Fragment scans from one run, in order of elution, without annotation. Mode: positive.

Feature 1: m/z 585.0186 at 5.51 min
583.3055 30
582.4502 24
541.1520 30
531.2619 38
493.7275 21
439.1915 35
437.1988 29
420.1371 27
407.1148 21
405.3458 35
403.8046 26
398.9122 27
394.3618 21
390.9780 39
382.9249 27
380.0832 28
367.2989 24
362.1032 27
330.8949 20
307.1562 23
289.0828 24
267.8248 28
267.1348 20
231.0613 100
230.0470 33
179.1010 39
173.0875 27
158.9709 36

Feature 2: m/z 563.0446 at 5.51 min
561.3911 16
519.2211 18
518.2955 17
518.2031 17
452.8208 16
400.2410 17
399.1567 32
398.1595 25
382.9405 19
363.1378 14
355.1569 16
341.1440 27
340.0187 14
335.1843 14
323.9839 16
286.0924 15
267.0697 14
239.1005 15
223.0887 14
222.0818 15
221.0825 100
209.1027 21
193.0061 16
189.0205 16
186.1284 17
165.0220 18
149.8239 20
121.0647 68

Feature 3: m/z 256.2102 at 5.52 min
169.9181 57
137.9318 11
126.9817 70
105.0769 100

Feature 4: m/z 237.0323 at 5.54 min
220.2735 6
219.1042 12
219.0699 14
210.0801 12
207.0928 8
202.1251 14
191.0836 13
191.0610 13
183.0511 13
182.0535 13
181.0510 13
179.0662 11
163.0719 10
154.0235 11
153.0198 100
148.9797 9
135.0790 24
123.0401 13

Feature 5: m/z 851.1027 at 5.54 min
808.0132 10
751.2180 11
749.8604 8
662.8002 13
656.0641 12
648.7692 8
589.8317 10
565.1396 12
553.8227 11
537.3571 13
508.8282 13
440.9936 9
438.2395 9
438.1927 16
437.1879 100
432.1652 8
419.1734 9
403.3764 8
387.8672 9
369.0094 10
322.1806 13
311.1909 9
303.1302 12
295.0689 9
247.0155 10
246.1029 13
221.7766 10
115.0336 10

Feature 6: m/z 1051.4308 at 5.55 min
1002.3260 10
985.7728 11
908.4542 11
794.0887 9
707.9633 9
701.8232 9
643.1998 10
605.6797 10
539.3865 9
538.3991 43
538.3311 12
537.3931 100
525.8942 10
485.2728 11
482.8907 11
465.0827 11
464.8038 10
457.3549 9
456.9890 11
448.1653 10
437.1835 8
405.1652 10
395.9481 13
362.2166 10
345.1314 10
269.2238 8
152.9780 12
133.9901 10

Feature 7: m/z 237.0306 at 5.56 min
219.1007 11
215.2219 20
209.0966 11
209.0732 19
207.8610 9
191.0673 20
182.0506 10
181.0478 72
177.0557 13
167.0658 15
165.0218 15
163.0692 18
157.0191 5
155.9759 10
155.0278 15
154.0187 15
153.1133 6
153.0170 100
151.0353 15
150.0308 6
149.0354 15
148.0554 11
135.0842 19
134.0822 14
128.0671 16
127.9140 12
115.9232 13
107.0815 14

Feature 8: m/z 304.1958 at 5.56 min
214.1022 26
213.2498 29
212.2381 100
181.0316 40
160.0815 43
157.1014 17
153.0172 37

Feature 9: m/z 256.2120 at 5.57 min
191.0092 89
158.9955 91
107.0815 100

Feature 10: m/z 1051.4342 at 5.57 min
790.7098 8
690.6580 7
680.9688 7
677.7629 12
661.8162 9
661.6882 7
596.0684 8
581.8251 9
541.3780 7
540.4097 8
539.3967 12
538.3915 21
537.4571 9
537.3903 100
507.8495 7
461.2104 7
456.7121 9
416.8334 7
391.0955 8
322.3340 7
301.8490 9
289.2990 7
288.9774 8
286.2873 11
268.9558 7
159.8574 10
158.9603 9
129.0510 8

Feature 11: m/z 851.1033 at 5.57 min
842.7294 27
708.8580 30
684.0052 29
625.0470 27
599.3577 23
581.1292 29
580.0789 22
543.1531 28
537.3888 47
529.8445 22
509.1960 22
498.7944 28
460.7318 25
437.1920 90
403.3002 34
402.1659 24
351.0313 30
338.1491 35
338.1071 25
337.1548 22
337.1069 100
326.1866 33
302.1603 22
295.0892 27
260.9478 38
216.9510 27
123.9386 34
121.0618 30

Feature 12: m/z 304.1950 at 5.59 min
287.0524 29
282.1069 28
262.0712 34
255.8961 27
253.0641 29
247.0655 35
247.0373 32
245.1172 31
244.0574 31
239.0664 37
224.0289 31
218.0548 39
212.2380 94
197.0528 31
189.0543 100
187.0390 27
169.0448 33
161.0576 25
161.0272 31
159.0437 33
144.8737 28
137.0251 36
133.1000 24
132.0491 33
131.0479 69
131.0073 38
113.0168 38
101.0361 39

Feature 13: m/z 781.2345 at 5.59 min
778.9402 4
539.3929 13
538.3941 36
537.8440 3
537.3945 100
508.5857 4
438.0103 3
409.1127 3
325.0376 4
169.1638 3
158.9579 3
124.8355 4

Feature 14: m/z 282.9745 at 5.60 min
265.0405 90
264.0873 52
263.1291 46
254.0719 42
251.0148 41
244.0683 48
240.0799 47
237.0361 46
230.0988 61
219.0316 55
212.0600 47
207.9673 45
203.0004 51
201.0159 44
195.0742 49
190.0588 47
189.0573 47
182.0803 56
169.0733 42
169.0527 58
168.9956 56
160.0422 100
159.0328 51
142.0300 60
131.0473 51
109.0075 47
102.0429 51
99.9169 56

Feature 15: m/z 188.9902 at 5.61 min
175.0358 11
171.0875 15
160.0791 14
159.0409 16
155.0602 14
132.0495 28
131.0486 100
130.0728 18
129.0331 16
116.0649 11
109.0117 20
104.0543 17
103.0545 72
102.0470 29

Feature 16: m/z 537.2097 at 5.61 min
442.1063 42
417.3257 47
370.1039 37
369.2161 42
337.1000 37
317.1173 47
311.0998 65
305.1259 37
302.0638 39
301.1099 48
296.1675 35
296.1436 37
295.0862 37
293.0977 43
290.9944 51
282.1022 56
275.9204 56
264.0873 100
250.9127 36
245.1205 34
242.0330 45
211.9819 35
195.0243 46
192.0218 62
190.0644 46
189.0547 38
144.0823 45
131.0849 47

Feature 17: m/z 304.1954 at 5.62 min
282.1087 16
273.1997 17
272.8971 15
269.0770 14
264.0854 32
253.0611 15
247.0349 14
246.1936 14
245.0551 16
235.0493 15
231.0388 17
197.0597 15
196.0624 15
195.0785 17
189.0548 100
187.0337 15
177.0506 15
169.0544 16
160.0445 18
158.1210 14
151.0398 26
150.0286 13
143.0233 14
142.0319 15
140.9931 26
131.0480 59
103.0547 16
103.0183 16

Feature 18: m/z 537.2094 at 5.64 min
535.3293 77
459.0294 66
451.1831 77
431.1523 59
385.1831 67
380.1335 64
371.1958 67
369.2046 92
337.1657 90
334.0520 79
328.9643 70
323.1746 95
310.1442 97
296.1538 52
295.0930 59
293.2054 70
292.1975 67
282.0903 95
277.0555 75
275.1968 51
273.0944 100
269.8970 69
245.0236 61
220.8470 70
205.9232 62
188.0339 70
177.9495 61
121.0663 57

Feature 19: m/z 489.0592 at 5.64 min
384.1487 3
267.1217 3
264.0501 3
248.1241 3
247.1214 3
245.7940 3
245.1180 24
242.1860 4
236.9633 4
203.0791 4
190.0574 27
189.0546 100
188.9161 3
173.9080 3
161.1183 4
161.0630 8
156.8896 4
139.1534 3
135.0612 3
134.8231 4
133.1552 5
131.0492 35
121.0708 4
120.8562 3
120.0197 4
115.0529 4
97.1100 3
94.9917 3

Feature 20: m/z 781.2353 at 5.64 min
540.3976 3
539.3923 11
538.3954 35
537.3931 100
394.7096 3
369.2213 3
332.8962 3

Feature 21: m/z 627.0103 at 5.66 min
581.1252 7
566.1144 6
563.1027 6
539.3755 8
538.4053 6
490.8528 7
475.2720 6
453.1427 6
442.0938 6
437.1780 7
383.1379 8
379.1990 8
374.8592 8
373.2694 10
335.1187 6
334.1203 17
333.1216 100
328.8385 7
317.1386 7
317.0858 7
313.6606 6
310.0616 8
268.1115 8
217.1184 7
170.0972 6
144.0820 8
131.0553 10
129.1031 7

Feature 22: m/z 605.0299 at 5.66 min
562.0311 16
538.3914 17
537.4102 18
452.8589 16
434.8383 20
424.1064 17
402.4619 27
385.1285 25
365.1361 26
363.2554 23
362.2433 17
353.1755 22
345.1871 16
337.1219 28
325.1994 21
323.1557 34
310.2684 18
303.0817 17
295.1033 17
247.1095 19
245.8440 18
227.1139 19
147.0741 16
146.0580 17
135.0058 21
121.0669 100
107.0816 18
103.9821 23

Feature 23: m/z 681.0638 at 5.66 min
679.4677 55
631.2831 27
565.1069 18
557.0408 19
537.3806 20
515.2325 29
490.8483 23
489.0641 31
481.8900 20
441.8846 18
440.0499 15
439.1861 38
438.2440 20
438.1889 39
437.1923 100
436.1861 30
435.1838 44
429.0391 30
417.8301 20
385.3590 27
346.0936 38
312.1222 27
265.1056 26
233.2373 45

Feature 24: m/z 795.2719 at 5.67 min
763.9879 62
739.2061 71
733.2981 62
732.7216 84
659.9855 87
632.9745 76
622.9797 96
575.8405 67
555.3370 73
553.3829 69
539.3894 78
538.8163 93
497.8399 58
463.2307 82
452.8885 80
435.1870 100
397.1016 73
375.0519 89
357.1513 62
334.1248 64
327.6986 91
323.1589 82
301.1756 100
279.1565 80
276.9065 91
197.9788 76
187.1344 98
98.9743 60

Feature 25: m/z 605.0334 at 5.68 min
603.3896 12
602.4611 10
544.1512 22
540.3324 23
539.3844 11
538.3818 13
537.3894 13
502.1832 13
436.1588 19
410.1158 14
377.7662 15
363.8206 13
338.1310 17
337.1172 44
325.1704 21
310.8539 13
295.0997 11
270.9311 13
267.0956 15
262.9516 14
251.0040 19
247.1156 21
241.1142 23
232.0866 32
147.0680 11
146.9364 22
146.0594 98
121.0660 100

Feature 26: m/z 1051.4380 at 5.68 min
998.9074 11
693.2710 9
629.2242 7
577.8334 10
539.4003 22
538.4001 49
538.2710 11
537.7401 12
537.3894 100
530.9725 8
514.2975 9
505.6770 9
505.1222 11
477.4088 8
470.4029 8
468.8588 11
432.9268 8
426.1333 10
418.8027 10
392.2105 9
387.1619 8
370.2224 9
366.7724 8
353.9724 7
343.1856 8
321.9806 8
316.0689 7
280.8481 11

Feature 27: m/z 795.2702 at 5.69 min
792.5527 67
753.4125 69
738.9783 85
707.4180 67
670.4516 67
600.7086 65
565.1349 100
558.9359 62
554.4271 94
544.5227 94
538.9269 75
537.3931 73
501.2426 85
477.2218 65
437.8771 96
428.3506 75
391.2331 83
371.0883 69
367.8252 98
357.1398 69
337.2021 85
285.1437 60
278.2061 65
206.8981 73
199.2240 79
164.9095 92
135.0034 81
134.9525 62

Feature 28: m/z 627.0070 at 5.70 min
623.4310 12
595.3641 14
538.4877 13
532.1377 15
483.8705 18
476.5304 17
457.5589 15
448.8225 13
436.0878 12
431.0320 14
399.7906 13
355.1227 13
343.1347 17
339.2333 14
337.1029 19
335.1205 16
334.1203 41
333.1189 100
327.8531 16
323.1063 18
317.1003 15
315.0964 12
315.0717 14
313.2303 14
304.9031 14
247.8167 21
169.8349 20
152.0905 16

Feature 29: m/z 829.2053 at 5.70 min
539.3994 12
538.3959 48
537.3918 100
441.6874 3
416.0374 3
315.0842 3
311.1240 3
140.9078 4

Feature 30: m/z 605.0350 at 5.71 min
537.3684 8
498.1102 8
367.1000 10
357.1358 8
345.1201 9
337.1252 9
335.0964 11
334.1098 8
333.1029 8
317.0835 13
316.0880 24
315.1440 10
315.0853 100
315.0117 15
314.8033 10
303.0709 8
295.0961 9
216.2510 11
189.1078 8
178.9463 10
146.0629 17
128.0423 8
127.0488 10
122.0713 8
121.0658 15
117.0661 9
113.0971 12
102.0911 9

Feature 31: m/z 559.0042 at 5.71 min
557.1622 13
448.0850 7
437.1275 13
412.6627 13
392.8530 12
381.3409 12
370.1608 13
341.1422 18
336.1319 11
318.0853 9
317.0799 30
316.1041 19
316.0511 17
315.0854 100
291.9557 10
288.9196 15
269.2040 13
267.1702 10
267.0824 13
266.1075 10
265.0987 16
264.7748 12
251.1142 14
238.0765 16
221.8742 16
213.1336 16
204.0596 16
177.1299 14

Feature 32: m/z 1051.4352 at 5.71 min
1012.0144 17
900.2658 23
757.1752 17
657.2622 16
556.8522 16
539.4084 27
539.3710 17
538.3929 56
538.2706 16
537.3940 100
537.1123 18
532.8404 16
511.7007 19
474.2436 23
460.5054 18
452.7778 25
446.8640 15
437.1941 17
424.1509 18
412.1454 19
376.1353 18
361.8111 18
346.2974 17
345.2495 15
343.1153 16
305.0108 17
198.0009 22
150.9709 20

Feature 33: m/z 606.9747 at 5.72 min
605.4206 4
605.3646 4
586.6606 3
559.1754 3
404.8370 3
369.8627 3
365.1431 4
345.1316 4
340.1398 3
333.0917 6
317.1351 4
317.0800 38
316.0873 22
315.0865 100
315.0085 4
314.2672 3
313.1216 4
305.1468 3
283.1611 4
257.7398 3
253.0674 4
222.2512 4
219.9045 4
218.8995 4
166.9606 4
164.8482 3
135.0682 3
128.9879 4

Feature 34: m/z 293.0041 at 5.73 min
248.1461 6
246.1187 6
209.0509 5
194.0176 24
193.7894 6
193.0226 11
192.0204 100
191.9624 6
180.0219 6
168.0410 6
166.0435 28
164.0244 28
151.0224 5
150.0188 5
140.0258 11
133.0611 8
131.0723 9
130.0673 6
129.0610 7
128.0529 12
124.9973 11
124.0252 6
124.0075 5
122.9996 43
117.0662 5
105.0524 5
102.0450 5
99.0475 5

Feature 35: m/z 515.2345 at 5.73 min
481.1781 34
462.9865 32
403.1334 40
401.2051 23
395.1408 38
376.0894 47
368.8835 49
343.9273 23
343.1181 56
342.8394 35
317.0784 68
315.0757 100
311.1665 64
308.1510 21
306.8667 29
282.9435 32
280.2449 41
259.8498 34
247.8484 35
198.9910 27
189.0232 31
150.0749 45
145.0224 38
144.0151 47
143.0160 46
133.0312 66
116.0241 52
115.0252 53

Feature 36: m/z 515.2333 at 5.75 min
469.1323 37
399.1396 38
386.0086 45
371.0740 12
364.9348 37
361.0783 30
352.8098 32
343.8912 25
343.1423 24
315.0886 58
311.1285 37
282.0142 50
267.0963 40
227.1353 11
203.0946 34
175.9801 23
161.0227 36
143.0426 48
143.0170 100
115.9987 21
115.9601 20
115.0210 42
104.9955 38

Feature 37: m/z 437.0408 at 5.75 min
433.2884 36
415.0935 39
389.1236 49
389.0922 28
374.1205 44
355.1164 38
323.0251 39
322.8606 37
310.1464 36
303.1309 31
298.2166 30
297.0080 37
294.1611 29
282.1579 100
275.1193 41
267.1028 38
265.0899 24
251.0142 28
250.1636 47
243.1682 47
229.1013 38
221.0664 48
212.0200 36
194.0143 34
185.1011 47
170.0664 24
144.0800 35
131.0784 27

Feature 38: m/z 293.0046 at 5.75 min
291.2701 24
275.9838 28
194.0191 47
193.0273 45
192.0196 100
183.9305 23
180.0909 26
167.0458 32
166.0415 58
151.0170 29
133.0499 25
131.0692 26
128.0473 21
125.0160 25
124.0056 23
122.9926 21
120.0505 7

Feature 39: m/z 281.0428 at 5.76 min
266.0630 38
241.1118 26
241.0808 7
240.7812 27
230.9395 34
211.0677 26
134.0827 31
133.0631 100
106.0730 36
105.0689 35
103.0549 38

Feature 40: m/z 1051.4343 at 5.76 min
794.1750 6
756.9369 6
656.6166 7
640.0911 7
626.1096 8
601.0372 6
574.0474 8
540.4057 7
539.3898 14
538.3978 58
537.3986 100
536.2612 6
516.4360 8
509.4898 7
437.2247 6
424.8906 7
422.8459 7
418.1566 8
408.8563 7
402.8421 7
355.2477 8
352.3203 6
335.8814 6
289.1544 7
286.3557 9
247.8207 9
226.9524 6
131.0009 9

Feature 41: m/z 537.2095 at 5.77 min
534.3627 70
522.3541 53
504.5540 67
483.8273 52
469.4152 62
469.3246 44
456.9934 50
448.4015 55
437.1761 65
393.1927 52
390.0812 56
372.2127 80
371.0847 68
369.2094 100
355.9186 59
353.0633 56
329.0618 50
318.1353 77
292.2349 58
282.2007 91
281.2152 77
256.2721 65
251.0578 68
250.0591 53
243.0435 68
190.1549 52
143.0090 50
115.0145 58

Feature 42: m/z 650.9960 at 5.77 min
637.1692 5
607.1553 5
407.1045 6
389.0822 9
371.0756 8
368.2568 4
355.1178 8
354.0774 6
353.0622 9
339.1081 8
338.1077 32
337.1823 4
337.1026 100
337.0369 4
336.0009 5
335.1806 4
323.7939 5
321.0671 4
315.1227 9
310.1631 4
266.0862 4
265.0861 5
264.0724 4
233.0597 4
177.0559 4
169.0785 4
147.0452 10
121.0273 11

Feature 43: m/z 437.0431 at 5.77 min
407.1107 32
390.0891 32
353.0745 30
331.0505 31
327.0539 38
323.0191 32
315.7189 32
315.0721 40
310.1562 29
307.0305 32
304.1171 29
298.0097 31
292.0478 35
275.0780 39
235.0340 35
221.0718 39
194.0177 100
193.0346 46
192.0220 51
191.9816 33
135.0778 35
130.0854 96
123.0718 32
122.9989 31
122.8930 34
122.0558 33
117.0573 30
98.9782 30

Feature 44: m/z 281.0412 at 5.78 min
279.0533 9
273.0319 52
221.0689 43
214.0210 56
181.0613 43
180.9783 28
171.9712 32
133.0634 100
124.0784 53
105.0707 41

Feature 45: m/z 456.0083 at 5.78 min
444.0040 53
425.1193 63
389.0912 74
362.0614 100
345.0465 70
343.0494 63
329.9686 66
328.0625 70
328.0265 55
327.9832 49
317.0445 64
315.0791 52
312.0412 58
293.1304 59
265.0828 60
263.9951 73
263.0582 71
226.1012 53
224.0797 53
222.0702 60
217.1595 51
216.9828 56
215.9674 62
193.0891 52
190.0754 71
188.2195 59
144.9697 84
101.0742 52

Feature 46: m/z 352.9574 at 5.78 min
341.0212 38
333.0706 44
327.0519 43
323.0244 85
315.1264 79
309.0041 38
299.0138 42
297.0450 71
284.0694 43
275.0516 46
265.0880 69
260.0230 37
249.0122 41
248.9399 48
238.0276 39
235.1317 45
222.0834 47
221.0797 100
203.0941 38
197.0138 37
193.0863 41
190.0584 51
176.0087 39
161.0577 37
147.0489 42
121.0287 100
103.0527 36
97.0472 37

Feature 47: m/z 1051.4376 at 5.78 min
819.9748 6
709.1292 6
705.1703 7
689.1581 11
679.3243 6
677.9762 6
674.1852 6
673.1808 6
629.0847 6
571.1124 6
539.4041 8
539.3972 10
538.3986 34
537.3955 100
438.1772 6
427.1119 6
417.0412 7
395.9760 6
387.8752 7
369.2055 6
359.8268 6
337.1099 17
323.1210 6
311.2753 8
301.1375 7
278.2029 7
270.9837 6
221.0718 6

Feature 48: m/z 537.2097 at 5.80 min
517.2576 67
511.8851 84
511.7590 100
463.9456 76
451.9311 80
407.1463 65
405.2249 73
388.9059 71
377.1356 80
371.1992 63
369.2135 86
369.1832 86
365.0665 94
361.1072 78
323.0275 65
319.9087 92
297.1098 75
294.7884 67
289.0789 73
287.1230 61
278.0233 63
262.1612 86
251.0606 92
225.0994 84
207.1328 67
194.9351 61
149.0573 67
147.0352 88

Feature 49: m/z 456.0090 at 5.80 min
454.3714 93
453.2437 73
393.9977 72
386.1832 67
385.1747 75
371.0765 80
343.0489 65
321.1987 62
315.1105 63
299.0030 92
297.1646 70
291.1366 62
291.0008 63
268.9691 62
267.9905 65
258.2094 67
257.0465 63
251.0637 70
233.9518 70
223.0705 80
216.9861 90
191.0669 100
163.0437 65
152.0708 98
151.9702 78
147.0328 80
140.0656 75
120.9129 73

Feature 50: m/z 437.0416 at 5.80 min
392.3119 16
356.0551 25
350.7219 21
337.0337 18
324.0510 17
313.0436 19
311.0221 16
279.0397 17
275.0776 18
265.0938 21
254.8527 18
250.0336 20
240.9625 19
234.1097 16
227.0798 16
194.0130 36
193.0234 41
192.0216 100
185.1091 21
184.9840 17
183.0886 17
182.9379 15
166.0281 21
131.0779 21
130.0847 59
124.0007 19
115.0805 15
104.0510 19

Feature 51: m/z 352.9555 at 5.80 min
338.0210 44
316.1182 33
316.0580 32
311.0642 33
309.1926 32
306.8418 33
299.0202 29
283.0937 40
281.0714 36
281.0113 31
278.9998 33
276.0291 29
265.0845 29
238.0334 36
222.0758 38
221.0855 63
221.0567 45
218.9978 32
208.0762 29
206.0585 31
196.0565 64
181.0852 42
167.0735 35
163.0717 30
142.0797 33
128.0648 29
122.0360 42
121.0280 100

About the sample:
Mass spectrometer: maXis
Run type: standard
Material: natural product library compound MLS001049027
Method: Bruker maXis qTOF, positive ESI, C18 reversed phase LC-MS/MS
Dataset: NIH Natural Products Library
MassIVE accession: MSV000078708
